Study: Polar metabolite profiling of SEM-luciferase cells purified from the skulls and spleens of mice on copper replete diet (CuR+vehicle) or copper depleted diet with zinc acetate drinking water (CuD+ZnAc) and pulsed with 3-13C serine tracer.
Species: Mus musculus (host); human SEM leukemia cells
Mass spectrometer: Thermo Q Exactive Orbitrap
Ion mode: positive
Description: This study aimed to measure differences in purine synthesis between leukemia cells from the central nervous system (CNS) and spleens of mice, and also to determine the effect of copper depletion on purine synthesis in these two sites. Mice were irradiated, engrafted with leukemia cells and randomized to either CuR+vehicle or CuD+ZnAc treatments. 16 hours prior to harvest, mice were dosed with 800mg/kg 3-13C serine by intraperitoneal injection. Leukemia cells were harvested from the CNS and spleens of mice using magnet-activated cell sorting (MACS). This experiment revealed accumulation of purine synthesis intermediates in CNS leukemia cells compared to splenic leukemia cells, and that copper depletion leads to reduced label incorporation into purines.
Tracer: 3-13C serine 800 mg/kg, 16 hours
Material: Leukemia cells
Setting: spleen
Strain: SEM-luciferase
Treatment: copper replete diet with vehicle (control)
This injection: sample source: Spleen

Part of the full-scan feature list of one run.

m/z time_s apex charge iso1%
792.521 105 1.0e6 1 48
585.192 105 9.0e5 - -
842.607 105 6.6e5 1 58
707.508 105 6.2e5 - -
798.599 105 6.2e5 - -
719.312 105 5.5e5 - -
498.774 105 5.3e5 - -
617.146 105 5.1e5 - -
742.540 105 5.0e5 - -
674.253 105 5.0e5 - -
634.506 105 4.7e5 - -
868.623 105 4.6e5 - -
821.592 105 4.2e5 - -
818.572 105 3.9e5 - -
695.325 105 3.8e5 - -
757.160 105 2.8e5 - -
686.537 105 2.5e5 - -
824.584 105 2.4e5 - -
718.541 106 1.1e6 1 52
796.552 106 1.1e6 1 53
441.762 106 7.6e5 - -
122.071 106 4.8e5 - -
675.406 106 3.3e5 - -
879.547 106 3.2e5 - -
752.485 106 3.1e5 - -
92.284 106 3.0e5 - -
520.321 106 2.7e5 - -
85.398 106 2.7e5 - -
92.732 106 2.6e5 - -
85.396 106 2.1e5 - -
90.066 107 1.3e6 - -
764.489 107 1.3e6 1 56
184.072 107 1.2e6 - -
87.398 107 1.2e6 - -
720.556 107 1.2e6 1 50
87.063 107 1.1e6 - -
774.567 107 1.1e6 - -
89.842 107 1.0e6 - -
87.061 107 9.7e5 - -
90.064 107 9.1e5 - -
89.618 107 9.1e5 - -
384.752 107 8.9e5 2 58
84.620 107 8.9e5 - -
84.396 107 8.8e5 - -
87.287 107 8.3e5 - -
87.511 107 8.2e5 - -
89.616 107 7.8e5 - -
436.316 107 7.6e5 - -
84.395 107 7.5e5 - -
751.514 107 7.4e5 - -
84.618 107 7.3e5 - -
870.966 107 7.3e5 - -
89.840 107 6.9e5 - -
90.177 107 6.6e5 - -
828.520 107 6.5e5 1 63
87.509 107 6.4e5 - -
811.636 107 6.3e5 - -
866.502 107 6.3e5 - -
424.340 107 6.2e5 - -
844.623 107 6.1e5 - -
87.285 107 6.0e5 - -
748.495 107 5.8e5 - -
90.176 107 5.6e5 - -
798.565 107 5.4e5 - -
89.953 107 5.1e5 - -
357.198 107 4.6e5 - -
89.729 107 4.6e5 - -
89.952 107 4.3e5 - -
866.608 107 4.2e5 - -
556.408 107 4.0e5 - -
822.604 107 3.9e5 - -
89.728 107 3.9e5 - -
616.429 107 3.7e5 - -
892.949 107 3.6e5 - -
483.034 107 3.6e5 - -
541.082 107 3.5e5 - -
466.146 107 3.5e5 - -
87.623 107 3.5e5 - -
508.289 107 3.3e5 - -
84.730 107 2.2e5 - -
84.507 108 1.4e6 - -
472.310 108 1.3e6 1 28
730.505 108 1.3e6 1 38
706.505 108 1.1e6 - -
420.309 108 1.1e6 - -
87.174 108 1.1e6 - -
770.532 108 1.0e6 - -
822.474 108 9.8e5 1 33
464.267 108 8.4e5 - -
442.256 108 8.0e5 - -
779.451 108 7.8e5 - -
599.356 108 7.6e5 - -
840.593 108 7.6e5 1 53
862.600 108 7.4e5 1 37
299.150 108 7.2e5 - -
484.919 108 7.0e5 - -
816.591 108 6.7e5 - -
794.535 108 6.6e5 - -
820.588 108 6.0e5 - -
756.157 108 5.7e5 - -
755.508 108 4.6e5 - -
512.382 108 4.4e5 - -
776.525 108 4.2e5 - -
791.506 108 4.0e5 - -
81.394 108 3.4e5 - -
358.278 108 3.3e5 - -
78.173 108 3.1e5 - -
84.061 108 3.0e5 - -
778.541 108 2.9e5 - -
738.473 108 2.7e5 - -
92.283 108 2.4e5 - -
340.232 109 6.9e5 - -
818.607 109 5.5e5 - -
333.153 109 3.1e5 - -
461.332 109 2.7e5 - -
813.649 111 8.6e5 1 54
586.195 111 3.7e5 - -
778.447 112 1.2e6 - -
701.525 112 1.0e6 1 46
477.350 112 1.0e6 - -
754.505 112 8.3e5 - -
369.219 112 8.2e5 - -
691.399 112 8.0e5 - -
380.172 112 7.3e5 - -
440.332 112 6.7e5 - -
718.504 112 5.1e5 - -
420.247 112 4.6e5 - -
451.328 112 4.5e5 - -
350.310 112 4.5e5 - -
775.572 112 4.5e5 - -
528.376 112 4.1e5 - -
78.174 112 3.7e5 - -
498.280 113 1.0e6 - -
352.143 113 6.5e5 - -
486.279 113 5.8e5 - -
508.934 113 5.4e5 - -
468.360 113 5.4e5 - -
470.267 114 1.4e6 1 35
487.269 114 7.0e5 - -
343.172 114 4.6e5 - -
453.342 114 4.5e5 - -
322.245 114 4.2e5 - -
470.039 115 1.2e6 - -
336.296 115 8.6e5 - -
352.289 115 7.4e5 - -
484.355 115 5.4e5 - -
460.243 115 5.1e5 - -
502.010 115 4.7e5 - -
239.123 116 1.0e6 - -
426.247 116 9.5e5 - -
467.272 116 9.2e5 2 62
760.432 116 8.9e5 2 66
489.284 116 7.5e5 - -
868.482 116 5.5e5 - -
513.287 116 5.3e5 - -
562.116 116 5.3e5 - -
872.513 116 4.9e5 - -
326.994 116 4.7e5 - -
368.245 116 4.6e5 - -
312.314 116 4.5e5 - -
392.235 116 3.7e5 - -
294.216 116 3.6e5 - -
473.235 116 3.4e5 - -
401.741 117 1.3e6 - -
782.440 117 7.7e5 - -
828.485 117 7.6e5 - -
790.503 117 6.7e5 - -
386.213 117 5.7e5 - -
380.317 117 5.5e5 - -
498.615 117 5.0e5 - -
698.409 117 4.9e5 - -
243.177 117 4.9e5 - -
328.991 117 4.4e5 - -
384.276 117 3.3e5 - -
428.348 119 8.1e5 - -
546.320 119 6.2e5 - -
527.961 119 4.8e5 - -
315.111 119 4.5e5 - -
335.265 119 4.0e5 - -
423.754 120 1.3e6 - -
465.256 120 1.2e6 - -
399.726 120 1.1e6 - -
370.716 120 1.0e6 - -
443.748 120 7.4e5 - -
463.338 120 6.6e5 - -
717.405 120 6.2e5 - -
332.135 120 3.8e5 - -
382.275 120 3.7e5 - -
622.330 120 3.5e5 - -
322.281 120 3.4e5 - -
738.414 121 1.4e6 2 73
474.262 121 1.1e6 2 52
676.378 121 9.6e5 - -
445.764 121 7.8e5 - -
396.310 121 6.8e5 - -
505.381 121 6.5e5 - -
266.068 121 6.1e5 - -
512.952 121 5.1e5 - -
326.695 121 4.8e5 - -
355.997 121 4.7e5 - -
